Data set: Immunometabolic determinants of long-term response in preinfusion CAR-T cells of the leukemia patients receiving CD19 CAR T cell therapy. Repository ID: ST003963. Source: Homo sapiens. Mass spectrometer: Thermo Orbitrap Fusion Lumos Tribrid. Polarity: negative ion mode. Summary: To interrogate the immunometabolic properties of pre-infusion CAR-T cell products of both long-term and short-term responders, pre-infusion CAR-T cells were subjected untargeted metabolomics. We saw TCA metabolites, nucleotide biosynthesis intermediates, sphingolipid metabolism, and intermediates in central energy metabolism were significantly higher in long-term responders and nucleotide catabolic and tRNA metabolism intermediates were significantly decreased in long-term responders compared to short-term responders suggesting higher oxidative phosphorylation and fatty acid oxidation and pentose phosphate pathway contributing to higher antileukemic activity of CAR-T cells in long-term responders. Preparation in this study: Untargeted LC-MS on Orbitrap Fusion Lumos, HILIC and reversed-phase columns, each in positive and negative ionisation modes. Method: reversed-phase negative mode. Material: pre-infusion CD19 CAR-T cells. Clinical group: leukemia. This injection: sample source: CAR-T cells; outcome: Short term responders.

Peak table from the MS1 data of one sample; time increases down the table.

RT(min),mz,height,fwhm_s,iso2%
0.85,582.8810,3.4e5,3,-
0.85,514.8937,3.2e5,3,-
0.85,650.8691,3.0e5,3,-
0.85,378.9188,2.9e5,3,-
0.85,770.8666,2.9e5,3,-
0.85,365.8865,2.8e5,9,-
0.85,410.8610,2.7e5,5,-
0.85,478.8484,2.7e5,5,-
0.85,326.9038,2.5e5,5,-
0.85,462.8791,2.4e5,5,-
0.85,575.8639,2.4e5,5,-
0.85,643.8516,2.3e5,4,-
0.85,718.8565,2.3e5,3,-
0.85,546.8367,2.2e5,4,-
0.85,274.8857,1.9e5,3,-
0.85,530.8665,1.8e5,5,-
0.85,711.8385,1.6e5,5,-
0.85,184.9165,1.6e5,4,-
0.85,838.8539,1.6e5,3,-
0.85,501.8638,1.5e5,4,-
0.85,906.8420,1.4e5,2,-
0.85,433.8758,1.4e5,4,-
0.85,682.8123,1.3e5,3,-
0.85,569.8514,1.2e5,3,-
0.85,464.8795,1.1e5,3,-
0.85,532.8673,9.4e4,3,-
0.85,398.8872,8.8e4,3,-
0.85,600.8550,8.5e4,2,-
0.85,297.9009,6.5e4,3,-
0.85,870.8042,6.3e4,2,-
0.85,207.0506,5.1e4,47,-
0.86,786.8440,2.0e5,3,-
0.86,849.8520,1.9e5,3,-
0.86,823.8462,1.8e5,3,-
0.86,666.8424,1.7e5,6,-
0.86,747.8705,1.7e5,3,-
0.86,883.8462,1.6e5,3,-
0.86,854.8321,1.5e5,4,-
0.86,815.8584,1.5e5,3,-
0.86,857.8395,1.4e5,3,-
0.86,334.9248,1.4e5,4,-
0.86,755.8584,1.4e5,3,-
0.86,713.8767,1.3e5,3,-
0.86,779.8241,1.3e5,5,-
0.86,886.7754,1.2e5,5,-
0.86,721.8649,1.1e5,3,-
0.86,173.0821,5.0e4,48,-
0.87,781.8643,1.9e5,3,-
0.87,598.8543,1.8e5,5,-
0.87,290.9352,1.3e5,5,-
0.87,378.8892,1.2e5,5,-
0.87,818.7875,1.2e5,2,-
0.87,831.8335,1.1e5,3,-
0.87,802.8168,1.0e5,2,-
0.88,614.8238,1.6e5,3,-
0.88,750.7995,1.0e5,3,-
0.88,703.8426,9.6e4,2,-
0.88,865.8269,8.9e4,2,-
0.89,112.9994,3.0e5,10,-
0.89,1291.7724,1.7e5,3,-
0.89,202.1219,1.4e5,3,-
0.89,839.8185,1.4e5,4,-
0.89,729.8511,1.3e5,3,-
0.89,922.3190,1.1e5,3,-
0.89,888.3264,9.5e4,3,-
0.90,1155.4627,3.1e5,2,-
0.90,586.8831,3.1e5,4,-
0.90,1228.7763,3.0e5,2,-
0.90,1160.7870,2.7e5,3,-
0.90,1178.1260,2.5e5,2,-
0.90,156.9758,2.3e5,6,-
0.90,380.9048,2.3e5,4,-
0.90,1042.4863,2.2e5,2,-
0.90,448.8924,2.1e5,4,-
0.90,951.5002,2.0e5,2,-
0.90,1110.4731,2.0e5,2,-
0.90,623.3943,2.0e5,3,-
0.90,1269.2769,1.9e5,3,-
0.90,1093.4685,1.8e5,2,-
0.90,516.8800,1.8e5,4,-
0.90,1070.8032,1.6e5,3,-
0.90,1234.4342,1.6e5,4,-
0.90,951.8339,1.6e5,3,-
0.90,1138.7911,1.6e5,3,-
0.90,956.8206,1.5e5,3,-
0.90,358.9228,1.4e5,4,-
0.90,926.8227,1.0e5,4,-
0.90,1382.0916,1.0e5,2,-
0.91,1167.2955,3.3e5,2,-
0.91,1114.7815,3.2e5,2,-
0.91,1223.4506,3.0e5,2,-
0.91,1070.1374,2.9e5,3,-
0.91,1251.7651,2.9e5,2,-
0.91,1235.2830,2.8e5,2,-
0.91,630.8828,2.8e5,4,-
0.91,974.1639,2.5e5,2,-
0.91,1472.7428,2.3e5,2,-
0.91,1133.1352,2.3e5,4,-
0.91,945.3128,2.2e5,2,-
0.91,1274.4368,2.2e5,2,-
0.91,1223.7852,2.1e5,2,-
0.91,858.8345,2.0e5,4,-
0.91,756.8216,2.0e5,3,-
0.91,1277.2631,2.0e5,3,-
0.91,1229.1094,1.6e5,3,-
0.91,979.4859,1.5e5,3,-
0.91,1410.0795,1.5e5,2,-
0.91,1065.1482,1.5e5,4,-
0.91,1297.0985,1.5e5,2,-
0.91,979.8120,1.3e5,3,-
0.91,820.3373,1.3e5,4,-
0.91,122.0249,1.3e5,51,-
0.91,809.3377,1.1e5,4,-
0.91,974.4967,1.1e5,4,-
0.91,1359.4256,1.1e5,2,-
0.91,1420.5684,1.1e5,3,-
0.91,1177.7709,9.9e4,3,-
0.92,620.8466,2.6e5,2,-
0.92,654.8709,2.5e5,4,-
0.92,790.8464,2.3e5,4,-
0.92,688.8349,1.6e5,4,-
0.94,201.0716,3.4e5,8,-
0.95,296.8697,3.2e5,5,-
0.95,282.8716,2.6e5,3,-
0.96,550.6864,2.5e5,3,-
0.97,612.6392,3.4e5,2,-
0.97,411.7408,3.3e5,2,-
0.97,670.5982,3.3e5,2,-
0.97,554.6802,3.1e5,2,-
0.97,366.7603,3.0e5,2,-
0.97,650.6124,2.9e5,2,-
0.97,441.7185,2.8e5,2,-
0.97,353.0097,2.0e5,2,-
0.97,546.6757,2.0e5,3,-
0.97,310.7989,1.9e5,2,-
0.98,508.7195,3.0e5,2,-
0.98,346.7760,2.9e5,2,-
0.98,586.6628,2.8e5,2,-
0.98,404.7345,2.8e5,3,-
0.98,356.7779,2.7e5,3,-
0.98,428.7131,2.5e5,2,-
0.98,344.7787,2.5e5,2,-
0.98,197.9721,1.7e5,3,-
0.99,448.7160,3.2e5,2,-
0.99,394.7991,2.9e5,4,-
0.99,416.7814,2.7e5,3,-
0.99,181.9667,2.6e5,3,-
0.99,534.7433,2.4e5,5,-
0.99,132.0307,2.1e5,3,-
0.99,286.8201,2.1e5,2,-
0.99,288.8172,2.0e5,2,-
0.99,248.8640,1.9e5,2,-
0.99,110.8993,1.5e5,3,-
0.99,288.7794,1.3e5,6,-
1.00,454.8039,3.1e5,6,-
1.00,476.7849,2.5e5,5,-
1.00,532.7461,2.5e5,5,-
1.00,357.0514,2.4e5,4,-
1.00,214.0492,2.3e5,2,-
1.00,170.9028,2.2e5,5,-
1.00,258.8742,2.1e5,4,-
1.00,250.8611,2.0e5,3,-
1.00,243.9668,1.7e5,2,-
1.00,336.8406,1.6e5,4,-
1.00,145.0623,1.4e5,3,-
1.00,348.8207,1.3e5,3,-
1.00,156.9329,1.0e5,3,-
1.00,290.8620,9.0e4,5,-
1.01,138.9151,3.0e5,6,-
1.01,536.7880,2.2e5,3,-
1.01,594.7471,1.9e5,3,-
1.01,510.7643,1.8e5,2,-
1.01,168.0437,1.8e5,3,-
1.01,195.8016,1.7e5,6,-
1.01,596.7441,1.2e5,3,-
1.01,218.9329,9.9e4,5,-
1.01,358.8708,7.8e4,5,-
1.01,358.8223,6.6e4,3,-
1.01,340.8593,5.5e4,4,-
1.02,204.0039,2.5e5,3,-
1.02,514.8063,2.3e5,3,-
1.02,478.8292,2.2e5,4,-
1.02,158.8474,1.8e5,11,-
1.02,225.9871,1.7e5,2,-
1.02,598.7888,1.3e5,4,-
1.02,168.0283,1.2e5,2,-
1.02,142.9756,1.1e5,7,-
1.02,287.9873,1.0e5,2,-
1.02,572.7649,9.7e4,2,-
1.02,352.8623,8.9e4,5,-
1.02,472.8216,8.5e4,4,-
1.02,634.7667,8.5e4,5,-
1.02,516.8034,6.3e4,4,-
1.02,574.7619,5.9e4,3,-
1.02,254.9035,5.2e4,5,-
1.03,266.0055,3.4e5,3,-
1.03,576.8067,3.1e5,4,-
1.03,554.8244,2.5e5,3,-
1.03,156.8664,2.3e5,10,-
1.03,221.0532,1.7e5,3,-
1.03,121.0448,1.5e5,3,-
1.03,252.9060,1.5e5,6,-
1.03,594.9791,1.5e5,5,-
1.03,696.7663,1.5e5,3,-
1.03,530.9814,1.3e5,5,-
1.03,532.9788,1.3e5,5,-
1.03,166.8340,1.0e5,8,-
1.03,718.7482,9.0e4,2,-
1.03,102.0563,8.8e4,3,-
1.03,407.9467,8.4e4,2,-
1.03,676.9639,8.1e4,3,-
1.03,163.8403,8.1e4,11,-
1.03,385.9646,7.7e4,3,-
1.03,210.8088,6.8e4,4,-
1.03,652.9385,6.4e4,4,-
1.03,438.8373,6.2e4,3,-
1.03,208.8118,6.2e4,4,-
1.03,816.7254,6.2e4,3,-
1.03,712.9409,6.0e4,4,-
1.03,796.9243,5.8e4,2,-
1.03,300.8674,5.6e4,4,-
1.03,330.8802,4.6e4,4,-
1.03,338.8930,4.4e4,3,-
1.03,124.9649,4.3e4,6,-
1.03,242.0806,3.4e5,3,-
1.03,229.0127,3.4e5,7,-
1.03,279.0495,2.9e5,3,-
1.03,261.8059,2.9e5,5,-
1.03,412.8837,2.9e5,4,-
1.03,654.9827,2.5e5,3,-
1.03,379.0869,2.4e5,4,-
1.03,211.8059,2.3e5,6,-
1.03,158.9260,2.1e5,6,-
1.03,354.0738,2.1e5,3,-
1.03,259.0231,2.1e5,7,-
1.03,592.9820,2.0e5,5,-
1.03,425.0929,2.0e5,5,-
1.03,836.9416,1.8e5,3,-
1.03,532.8426,1.6e5,3,-
1.03,695.0008,1.6e5,3,-
1.03,292.9243,1.6e5,5,-
1.03,169.8348,1.6e5,6,-
1.03,117.0195,1.6e5,72,-
1.03,292.0733,1.5e5,3,-
1.03,167.8373,1.5e5,6,-
1.03,381.8130,1.4e5,6,-
1.03,674.7841,1.1e5,3,-
1.03,171.8323,1.1e5,5,-
1.03,232.9028,1.1e5,5,-
1.03,431.0378,9.9e4,3,-
1.03,738.9648,9.4e4,3,-
1.03,305.8176,8.4e4,13,-
1.03,934.9193,8.4e4,3,-
1.03,652.8020,7.8e4,3,-
1.03,858.9247,7.8e4,4,-
1.03,296.8959,7.2e4,5,-
1.03,255.8163,6.9e4,4,-
1.03,650.9406,6.8e4,4,-
1.03,557.0048,6.6e4,4,-
1.03,794.7429,6.2e4,2,-
1.03,550.9973,5.6e4,3,-
1.03,774.9403,5.5e4,3,-
1.03,178.2895,5.4e4,3,-
1.03,178.9405,5.3e4,5,-
1.03,383.8099,5.3e4,4,-
1.03,792.9779,5.0e4,3,-
1.03,795.1586,4.9e4,2,-
1.03,553.0597,4.9e4,3,-
1.03,196.8442,4.9e4,8,-
1.03,202.2481,4.8e4,3,-
1.04,355.0897,3.0e5,4,-
1.04,715.2174,2.6e5,3,-
1.04,445.9938,2.2e5,4,26
1.04,319.8125,2.2e5,5,-
1.04,493.0384,1.5e5,4,-
1.04,181.0393,1.5e5,4,-
1.04,814.9603,1.4e5,3,-
1.04,321.8097,1.3e5,6,-
1.04,673.0189,1.2e5,3,-
1.04,138.8906,1.2e5,7,-
1.04,619.0053,1.1e5,3,-
1.04,481.9702,7.2e4,4,-
1.04,656.9793,6.7e4,3,-
1.04,171.0073,6.2e4,6,-
1.04,483.9674,6.1e4,4,-
1.04,196.9518,5.7e4,3,-
1.04,159.9658,5.7e4,3,-
1.04,348.9720,5.2e4,5,-
1.04,405.7930,4.5e4,3,-
1.05,135.0304,1.4e5,3,-
1.05,457.0311,1.2e5,4,-
1.05,134.9015,1.0e5,6,-
1.05,857.1583,8.2e4,3,-
1.05,136.8988,7.4e4,5,-
1.05,225.8291,7.2e4,7,-
1.05,401.0953,6.4e4,4,-
1.05,162.0424,5.1e4,195,-
1.06,211.9970,7.1e4,6,-
1.06,213.8037,6.1e4,6,-
1.06,343.7915,4.3e4,5,-
1.07,375.0714,2.7e5,4,-
1.07,195.8230,1.9e5,10,-
1.07,175.8405,1.8e5,8,-
1.07,316.7086,1.6e5,8,-
1.07,245.0442,1.3e5,5,-
1.07,318.7055,1.1e5,8,-
1.07,178.8348,8.8e4,8,-
1.07,197.8263,8.7e4,6,-
1.07,377.0684,8.6e4,5,-
1.07,188.8669,8.5e4,13,-
1.07,170.8487,8.3e4,7,-
1.07,284.8436,7.9e4,8,-
1.07,437.0720,7.8e4,4,-
1.07,224.8404,7.0e4,8,-
1.07,371.0847,6.5e4,3,-
1.07,195.8292,6.0e4,4,-
1.07,184.9869,5.6e4,5,-
1.07,300.0501,4.6e4,5,-
1.08,197.8179,2.2e5,9,-
1.08,181.8398,2.1e5,11,-
1.08,173.8433,1.8e5,8,-
1.08,195.8210,1.7e5,5,-
1.08,314.7116,8.5e4,8,-
1.08,295.7376,6.8e4,7,-
1.08,177.8376,6.8e4,8,-
1.08,262.7654,5.4e4,6,-
1.09,165.0347,2.4e5,3,-
1.09,199.7957,1.2e5,7,-
1.09,472.7438,6.1e4,6,-
1.10,297.7346,8.9e4,7,-
1.10,141.8687,5.2e4,9,-
1.11,199.7925,4.6e4,4,-
1.11,523.0794,4.4e4,3,-
1.12,199.8024,3.2e5,4,-
1.12,203.7984,2.3e5,11,-
1.12,199.7983,1.2e5,6,-
1.12,208.9474,7.3e4,11,-
1.12,186.9660,6.2e4,10,-
1.12,410.7438,5.0e4,7,-
1.12,362.7409,4.6e4,7,-
1.12,480.1860,4.4e4,2,-
1.13,222.8429,1.1e5,12,-
1.13,166.8369,6.0e4,8,-
1.13,337.7532,5.5e4,6,-
1.13,208.8457,4.5e4,6,-
1.13,146.9472,4.4e4,12,-
1.13,190.8633,4.4e4,9,-
1.14,164.8400,1.3e5,9,-
1.14,260.7682,4.6e4,7,-
1.15,125.8737,2.7e5,12,-
1.15,266.8051,8.0e4,6,-
1.15,339.7503,7.1e4,7,-
1.15,316.8549,6.9e4,10,-
1.15,334.7957,6.6e4,6,-
1.15,341.7946,6.3e4,11,-
1.15,338.8369,4.9e4,8,-
1.16,174.8877,2.2e5,16,-
1.16,425.0826,2.0e5,3,-
1.16,447.0644,5.9e4,3,-
1.16,411.6550,4.3e4,3,-
1.16,118.9274,1.4e5,6,-
1.16,587.0317,6.5e4,4,-
1.16,176.8847,6.4e4,17,-
1.16,197.8957,5.1e4,14,-
1.17,254.8542,6.7e4,8,-
1.18,112.9996,2.8e5,3,-
1.18,200.9673,1.5e5,10,-
1.18,226.0855,5.0e4,3,-
1.19,126.9055,1.8e5,8,-
1.19,186.8662,1.4e5,20,-
1.19,231.8637,1.3e5,19,-
1.19,126.8813,1.2e5,25,-
1.19,111.0204,1.2e5,11,-
1.19,131.0352,1.2e5,59,-
1.19,121.0300,8.5e4,15,-
1.19,102.9570,7.8e4,19,-
1.19,137.0358,7.7e4,338,-
1.19,244.8979,4.5e4,14,-
1.20,202.1044,1.2e5,5,-
1.21,178.8845,7.7e4,10,-
1.21,498.7042,5.0e4,5,-
1.22,497.0457,2.9e5,3,36
1.22,163.8474,1.9e5,29,-
1.22,118.9272,1.7e5,4,-
1.22,170.8713,1.4e5,25,-
1.22,664.1628,1.4e5,3,-
1.22,559.0457,1.3e5,4,-
1.22,380.0041,1.3e5,3,-
1.22,433.0041,8.4e4,3,-
1.22,420.0226,7.9e4,3,-
1.22,375.0709,7.5e4,3,-
1.22,557.0015,7.4e4,3,-
1.22,495.0015,7.0e4,3,-
1.22,442.0045,6.2e4,4,-
1.22,491.9983,5.8e4,3,-
1.22,503.0331,5.8e4,4,-
1.22,308.0993,5.8e4,9,-
1.22,165.8444,5.6e4,25,-
1.22,617.0049,4.8e4,3,-
1.23,202.0961,3.4e5,6,-
